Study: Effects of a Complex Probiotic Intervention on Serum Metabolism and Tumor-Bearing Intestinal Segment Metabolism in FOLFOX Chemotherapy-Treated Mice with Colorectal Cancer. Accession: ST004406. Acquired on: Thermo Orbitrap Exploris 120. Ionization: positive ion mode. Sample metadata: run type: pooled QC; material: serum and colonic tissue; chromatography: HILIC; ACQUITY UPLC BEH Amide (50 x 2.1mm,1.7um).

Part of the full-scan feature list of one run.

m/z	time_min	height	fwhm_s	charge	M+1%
705.516	1.77	1.2e6	5	-	-
721.542	1.77	1.2e6	4	-	-
182.048	1.77	1.1e6	3	-	-
636.495	1.77	7.9e5	7	-	-
391.777	1.77	7.2e5	5	-	-
175.891	1.77	7.2e5	7	-	-
1065.345	1.77	6.2e5	4	-	-
356.279	1.77	4.9e5	5	-	-
82.504	1.77	4.0e5	6	-	-
176.142	1.77	3.7e5	5	-	-
371.264	1.78	1.5e6	5	2	35
80.618	1.78	1.1e6	7	-	-
699.540	1.78	7.6e5	7	-	-
75.172	1.78	5.6e5	3	-	-
80.729	1.78	4.7e5	6	-	-
508.376	1.79	2.5e6	6	1	32
76.730	1.79	2.2e6	4	-	-
711.543	1.79	1.9e6	6	1	38
1135.668	1.79	1.4e6	5	1	70
86.096	1.79	1.2e6	5	-	-
633.448	1.79	8.3e5	3	-	-
76.841	1.79	5.5e5	6	-	-
344.279	1.80	3.2e6	5	1	20
536.371	1.80	1.7e6	6	1	39
727.515	1.80	1.4e6	6	-	-
827.661	1.80	8.3e5	11	-	-
283.173	1.80	6.9e5	4	-	-
621.494	1.80	4.1e5	5	-	-
506.360	1.81	2.4e6	6	-	-
75.061	1.81	1.9e6	5	-	-
247.108	1.81	1.3e6	3	-	-
622.479	1.81	1.1e6	6	-	-
525.322	1.81	9.5e5	4	-	-
634.481	1.81	8.9e5	7	-	-
504.345	1.81	8.5e5	5	-	-
697.523	1.81	8.1e5	4	-	-
128.082	1.81	5.4e5	13	-	-
100.039	1.81	4.8e5	5	-	-
582.295	1.82	2.6e6	5	-	-
494.361	1.82	2.5e6	5	1	33
673.526	1.82	1.9e6	7	1	35
342.264	1.82	1.8e6	5	1	25
831.694	1.82	1.8e6	7	1	57
111.055	1.82	1.7e6	5	-	-
1003.709	1.82	1.4e6	3	1	50
661.528	1.82	1.2e6	7	1	37
1131.824	1.82	1.1e6	3	-	-
630.446	1.82	6.7e5	3	-	-
219.076	1.82	6.0e5	4	-	-
116.191	1.82	5.4e5	3	-	-
118.634	1.82	4.7e5	3	-	-
989.694	1.82	4.3e5	3	-	-
1123.766	1.82	3.3e5	3	-	-
560.312	1.83	3.2e6	4	1	36
108.056	1.83	1.3e6	9	-	-
115.968	1.83	1.2e6	3	-	-
525.426	1.83	9.8e5	4	1	46
116.415	1.83	6.7e5	3	-	-
200.997	1.83	6.1e5	11	-	-
803.664	1.83	5.4e5	4	-	-
85.076	1.83	2.5e5	3	-	-
999.681	1.85	1.4e6	3	1	45
647.511	1.85	1.3e6	4	-	-
752.462	1.85	8.9e5	5	-	-
1103.798	1.85	8.1e5	3	1	74
1101.780	1.85	7.1e5	3	-	-
98.975	1.85	5.1e5	6	-	-
220.108	1.85	3.8e5	7	-	-
130.587	1.85	3.8e5	3	-	-
508.340	1.86	2.8e6	5	1	27
829.677	1.86	2.1e6	7	1	46
1029.686	1.86	2.1e6	3	1	66
975.680	1.86	1.7e6	2	-	-
749.444	1.86	1.4e6	5	-	-
502.327	1.86	1.4e6	5	-	-
521.394	1.86	1.4e6	4	-	-
604.432	1.86	9.7e5	5	-	-
165.051	1.86	9.0e5	9	-	-
1099.765	1.86	9.0e5	3	-	-
532.337	1.86	8.2e5	3	-	-
985.661	1.86	8.1e5	3	-	-
592.434	1.86	7.5e5	3	-	-
602.415	1.86	6.2e5	4	-	-
1198.905	1.86	5.4e5	3	-	-
114.091	1.86	3.9e5	7	-	-
157.974	1.86	3.3e5	7	-	-
1005.687	1.87	3.0e6	3	-	-
1021.625	1.87	2.8e6	3	1	73
455.188	1.87	2.5e6	3	-	-
140.002	1.87	2.2e6	9	-	-
112.964	1.87	1.6e6	3	-	-
1038.657	1.87	1.6e6	3	-	-
228.098	1.87	1.4e6	3	-	-
521.291	1.87	1.3e6	3	-	-
745.586	1.87	1.3e6	5	-	-
600.399	1.87	1.1e6	5	1	62
158.012	1.87	1.1e6	9	-	-
961.661	1.87	1.0e6	5	-	-
1026.660	1.87	9.9e5	4	1	68
184.077	1.87	9.7e5	6	-	-
598.387	1.87	9.4e5	3	-	-
130.085	1.87	7.9e5	11	-	-
576.400	1.87	6.9e5	3	-	-
199.999	1.87	5.1e5	8	-	-
226.159	1.87	5.0e5	17	-	-
127.031	1.87	4.6e5	3	-	-
122.071	1.87	4.3e5	4	-	-
122.081	1.87	3.7e5	6	-	-
464.312	1.88	3.0e6	4	-	-
795.428	1.88	2.8e6	3	-	-
110.186	1.88	2.3e6	3	-	-
1013.653	1.88	2.1e6	3	1	62
497.295	1.88	2.0e6	3	-	-
997.625	1.88	1.9e6	3	1	46
566.417	1.88	1.7e6	5	1	33
1061.656	1.88	1.7e6	7	1	69
989.656	1.88	1.5e6	3	-	-
1057.719	1.88	1.5e6	3	1	67
199.001	1.88	1.4e6	9	-	-
1045.627	1.88	1.3e6	4	1	81
594.485	1.88	1.3e6	4	-	-
110.298	1.88	1.2e6	3	-	-
181.028	1.88	1.2e6	9	-	-
479.331	1.88	1.1e6	3	-	-
1050.662	1.88	8.7e5	5	1	104
124.086	1.88	8.1e5	3	-	-
594.308	1.88	8.0e5	3	-	-
539.313	1.88	4.9e5	4	-	-
142.035	1.88	4.2e5	7	-	-
274.274	1.88	4.0e5	7	-	-
118.186	1.89	2.4e6	3	-	-
1105.719	1.89	2.0e6	3	1	72
592.472	1.89	1.7e6	4	-	-
118.298	1.89	1.4e6	3	-	-
596.372	1.89	1.3e6	4	-	-
1119.731	1.89	1.3e6	3	-	-
977.657	1.89	1.0e6	3	-	-
382.258	1.89	9.7e5	3	-	-
1085.656	1.89	8.5e5	5	-	-
142.086	1.89	6.3e5	3	-	-
120.965	1.89	5.9e5	3	-	-
462.298	1.89	5.3e5	3	-	-
1109.656	1.89	5.0e5	3	-	-
1071.651	1.89	4.0e5	4	-	-
1081.717	1.90	2.6e6	3	1	57
751.462	1.90	2.3e6	5	-	-
566.456	1.90	1.9e6	4	-	-
1117.718	1.90	1.8e6	3	-	-
1025.656	1.90	1.5e6	3	-	-
717.553	1.91	2.8e6	4	1	43
121.301	1.91	2.0e6	3	-	-
480.307	1.91	2.0e6	4	-	-
582.424	1.91	1.2e6	3	-	-
274.183	1.91	1.2e6	3	-	-
1020.635	1.91	7.1e5	5	-	-
118.634	1.92	2.9e6	3	-	-
116.527	1.92	2.7e6	3	-	-
1059.733	1.92	2.1e6	5	1	84
118.746	1.92	1.8e6	3	-	-
316.248	1.92	1.2e6	3	-	-
705.553	1.92	1.1e6	3	-	-
100.511	1.93	3.6e6	3	-	-
116.192	1.93	3.0e6	3	-	-
625.517	1.93	2.3e6	3	-	-
929.594	1.93	2.2e6	2	-	-
1053.687	1.93	2.1e6	3	1	66
100.622	1.93	1.9e6	3	-	-
131.094	1.93	1.5e6	4	-	-
468.309	1.93	1.2e6	3	-	-
118.410	1.93	9.2e5	3	-	-
538.424	1.95	3.1e6	4	-	-
890.576	1.95	2.6e6	3	-	-
116.079	1.95	2.5e6	3	-	-
314.232	1.95	1.1e6	3	-	-
130.590	1.95	8.2e5	3	-	-
115.744	1.96	2.3e6	3	-	-
454.291	1.96	2.1e6	3	-	-
113.076	1.96	1.9e6	6	-	-
113.412	1.96	1.9e6	3	-	-
115.631	1.96	1.4e6	8	-	-
130.587	1.96	7.9e5	3	-	-
859.531	1.97	3.2e6	3	-	-
115.520	1.97	3.1e6	3	-	-
1045.625	1.98	2.9e6	3	-	-
127.031	1.98	1.8e6	3	-	-
130.086	1.98	1.3e6	5	-	-
124.086	1.99	2.2e6	4	-	-
861.547	1.99	1.9e6	3	-	-
104.107	1.99	1.7e6	7	-	-
124.336	1.99	9.6e5	3	-	-
88.076	1.99	6.3e5	11	-	-
110.184	2.00	3.6e6	3	-	-
1001.653	2.00	3.6e6	3	1	93
442.351	2.00	2.5e6	5	1	34
496.628	2.00	2.4e6	3	-	-
594.307	2.00	1.9e6	3	-	-
1029.627	2.00	1.8e6	3	-	-
124.210	2.00	1.6e6	3	-	-
1015.160	2.00	1.1e6	3	-	-
554.390	2.01	2.5e6	5	-	-
515.312	2.01	2.1e6	3	2	51
578.330	2.01	1.2e6	3	-	-
504.307	2.02	3.1e6	4	-	-
440.336	2.02	2.4e6	3	-	-
516.305	2.02	1.9e6	3	-	-
689.558	2.02	1.5e6	5	-	-
532.280	2.02	1.5e6	2	-	-
995.608	2.02	1.2e6	2	1	65
787.668	2.02	9.9e5	7	-	-
733.615	2.02	7.2e5	5	-	-
701.558	2.02	6.5e5	4	-	-
269.088	2.03	3.1e6	6	-	-
500.275	2.03	2.8e6	3	-	-
492.309	2.03	2.3e6	3	-	-
582.319	2.03	1.6e6	3	-	-
574.316	2.03	1.4e6	3	-	-
971.608	2.03	1.0e6	2	-	-
785.653	2.03	9.3e5	5	-	-
78.287	2.03	7.3e5	4	-	-
370.259	2.03	6.3e5	2	-	-
812.543	2.03	6.3e5	4	-	-
759.637	2.03	6.2e5	3	-	-
377.146	2.03	4.9e5	3	-	-
90.410	2.03	3.4e5	4	-	-
100.511	2.03	2.4e5	5	-	-
504.342	2.04	2.9e6	3	1	29
516.249	2.04	1.7e6	3	-	-
138.055	2.04	1.6e6	3	-	-
506.264	2.04	1.4e6	3	-	-
490.290	2.04	1.4e6	3	-	-
436.282	2.04	1.1e6	3	-	-
932.580	2.04	1.1e6	3	-	-
806.569	2.04	9.4e5	8	-	-
741.530	2.04	7.8e5	5	1	56
799.668	2.04	7.1e5	4	-	-
902.576	2.04	5.3e5	5	-	-
466.293	2.04	4.3e5	3	-	-
684.203	2.04	2.8e5	9	-	-
86.060	2.04	2.8e5	19	-	-
300.217	2.04	2.7e5	3	-	-
928.591	2.04	1.9e5	6	-	-
851.639	2.04	1.6e5	6	-	-
758.569	2.06	3.2e6	8	1	50
558.319	2.06	2.8e6	3	1	32
174.102	2.06	2.5e6	5	1	12
786.601	2.06	2.5e6	8	1	53
540.366	2.06	2.0e6	3	1	31
584.370	2.06	2.0e6	3	1	37
291.070	2.06	1.9e6	5	-	-
760.584	2.06	1.8e6	8	1	45
492.249	2.06	1.7e6	3	-	-
248.168	2.06	1.6e6	3	-	-
562.326	2.06	1.3e6	4	1	23
466.329	2.06	1.2e6	3	-	-
782.569	2.06	9.4e5	7	-	-
452.277	2.06	9.3e5	3	-	-
810.600	2.06	8.7e5	8	-	-
538.386	2.06	8.0e5	5	1	37
533.324	2.06	6.6e5	3	-	-
231.141	2.06	5.5e5	3	-	-
784.583	2.06	5.4e5	9	1	44
171.149	2.06	5.4e5	35	-	-
170.117	2.06	5.2e5	3	-	-
490.327	2.06	4.3e5	3	-	-
326.196	2.06	4.1e5	3	-	-
808.582	2.06	3.3e5	9	-	-
737.579	2.06	3.0e5	3	-	-
159.076	2.06	2.9e5	12	-	-
219.076	2.06	2.7e5	16	-	-
527.380	2.06	2.7e5	3	-	-
524.423	2.06	2.4e5	3	-	-
835.606	2.06	2.3e5	7	-	-
310.201	2.06	2.3e5	3	-	-
598.317	2.06	2.2e5	3	-	-
707.595	2.06	1.9e5	6	-	-
832.513	2.06	1.7e5	4	-	-
412.306	2.07	2.5e6	3	1	23
925.518	2.07	9.9e5	5	1	45
725.556	2.07	9.0e5	6	-	-
909.545	2.07	8.5e5	8	1	56
100.039	2.07	5.7e5	16	-	-
279.159	2.07	4.8e5	60	-	-
672.409	2.07	4.8e5	7	2	55
588.366	2.07	4.7e5	3	-	-
566.323	2.07	4.2e5	4	-	-
171.092	2.07	4.1e5	16	-	-
315.134	2.07	3.4e5	3	-	-
835.665	2.07	2.8e5	7	-	-
735.573	2.07	2.4e5	5	-	-
99.055	2.07	2.4e5	32	-	-
812.615	2.07	2.4e5	7	-	-
188.023	2.07	1.6e5	6	-	-
781.553	2.07	1.3e5	3	-	-
438.299	2.07	1.3e5	3	-	-
205.086	2.07	1.1e5	44	-	-
288.217	2.08	2.6e6	3	1	14
358.259	2.08	1.5e6	3	1	22
85.076	2.08	7.7e5	16	-	-
452.313	2.08	6.9e5	3	-	-
606.318	2.08	6.3e5	3	-	-
479.229	2.08	5.4e5	6	1	27
462.334	2.08	4.9e5	3	-	-
622.290	2.08	4.5e5	3	-	-
920.586	2.08	3.8e5	3	-	-
275.142	2.08	3.6e5	3	-	-
149.023	2.08	3.5e5	74	-	-
658.287	2.08	3.5e5	4	-	-
211.039	2.08	3.1e5	7	-	-
381.253	2.08	3.0e5	4	-	-
628.382	2.08	1.9e5	8	2	68
170.012	2.08	1.5e5	5	-	-
195.061	2.08	1.1e5	5	-	-
240.102	2.09	2.3e6	5	1	15
440.313	2.09	1.8e6	3	1	22
125.071	2.09	1.1e6	31	-	-
694.422	2.09	5.2e5	9	2	72
177.066	2.09	2.6e5	27	-	-
101.071	2.09	2.3e5	33	-	-
526.431	2.09	1.9e5	16	-	-
410.290	2.09	1.8e5	3	-	-
184.003	2.09	1.3e5	10	-	-
385.342	2.09	1.1e5	3	-	-
352.151	2.09	1.0e5	5	-	-
388.306	2.10	2.8e6	3	1	22
297.144	2.10	1.1e6	3	-	-
114.066	2.10	6.6e5	33	-	-
552.402	2.10	4.6e5	4	1	36
248.132	2.10	3.7e5	6	-	-
128.071	2.10	2.1e5	34	-	-
356.243	2.10	1.3e5	4	-	-
212.092	2.10	1.0e5	4	-	-
239.149	2.10	7.8e4	26	-	-
582.317	2.11	1.0e6	3	-	-
118.032	2.11	1.0e6	19	-	-
169.076	2.11	1.0e6	20	-	-
534.319	2.11	8.6e5	4	1	33
583.255	2.11	6.9e5	7	1	34
598.290	2.11	6.7e5	3	-	-
332.218	2.11	6.6e5	3	-	-
274.274	2.11	4.3e5	34	1	16
370.174	2.11	2.0e5	3	-	-
354.200	2.11	1.7e5	3	-	-
384.274	2.12	2.9e6	3	1	23
279.134	2.12	1.8e6	3	1	14
319.126	2.12	1.2e6	3	-	-
335.100	2.12	7.2e5	3	-	-
286.201	2.12	5.5e5	5	-	-
716.435	2.12	5.3e5	9	2	59
439.364	2.12	5.1e5	3	-	-
140.118	2.12	2.3e5	33	-	-
162.066	2.12	1.8e5	19	-	-
206.118	2.12	1.3e5	4	-	-
145.076	2.12	1.3e5	33	-	-
121.065	2.12	1.1e5	3	-	-
230.248	2.12	1.1e5	16	-	-
115.050	2.12	1.1e5	18	-	-
90.055	2.12	9.3e4	31	-	-
686.202	2.12	8.5e4	16	-	-
611.185	2.12	7.9e4	24	-	-
832.585	2.12	6.7e4	10	-	-
145.097	2.12	6.5e4	16	-	-
562.350	2.13	1.8e6	3	1	33
512.371	2.13	1.1e6	3	-	-
524.277	2.13	8.2e5	3	1	34
258.108	2.13	5.6e5	3	-	-
122.071	2.13	4.6e5	22	-	-
273.181	2.13	4.5e5	3	-	-
126.066	2.13	4.2e5	5	-	-
536.371	2.13	3.1e5	3	-	-
542.288	2.13	2.6e5	2	-	-
276.090	2.13	2.2e5	5	-	-
180.066	2.13	2.1e5	4	-	-
296.064	2.13	1.8e5	3	-	-
155.118	2.13	1.7e5	31	-	-
188.082	2.13	1.5e5	33	-	-
280.090	2.13	1.5e5	3	-	-
402.098	2.13	8.9e4	10	-	-
578.322	2.14	5.8e5	3	-	-
550.313	2.14	3.7e5	3	-	-
510.320	2.14	2.8e5	4	-	-
130.065	2.14	2.7e5	21	-	-
84.044	2.14	2.6e5	33	-	-
132.077	2.14	9.9e4	20	-	-
168.065	2.14	8.1e4	18	-	-
643.455	2.14	7.2e4	4	-	-
500.277	2.16	9.8e5	3	-	-
413.349	2.16	6.0e5	3	-	-
738.448	2.16	4.2e5	11	2	69
158.129	2.16	3.0e5	34	-	-
186.112	2.16	2.7e5	5	-	-
382.259	2.16	2.3e5	3	-	-
344.243	2.16	1.4e5	3	-	-
181.109	2.16	1.2e5	26	-	-
187.071	2.16	8.9e4	24	-	-
233.092	2.16	6.3e4	7	-	-
141.066	2.16	6.1e4	26	-	-
246.196	2.16	6.0e4	22	-	-
157.076	2.16	5.9e4	25	-	-
536.335	2.17	2.4e6	3	1	27
273.048	2.17	5.0e5	4	-	-
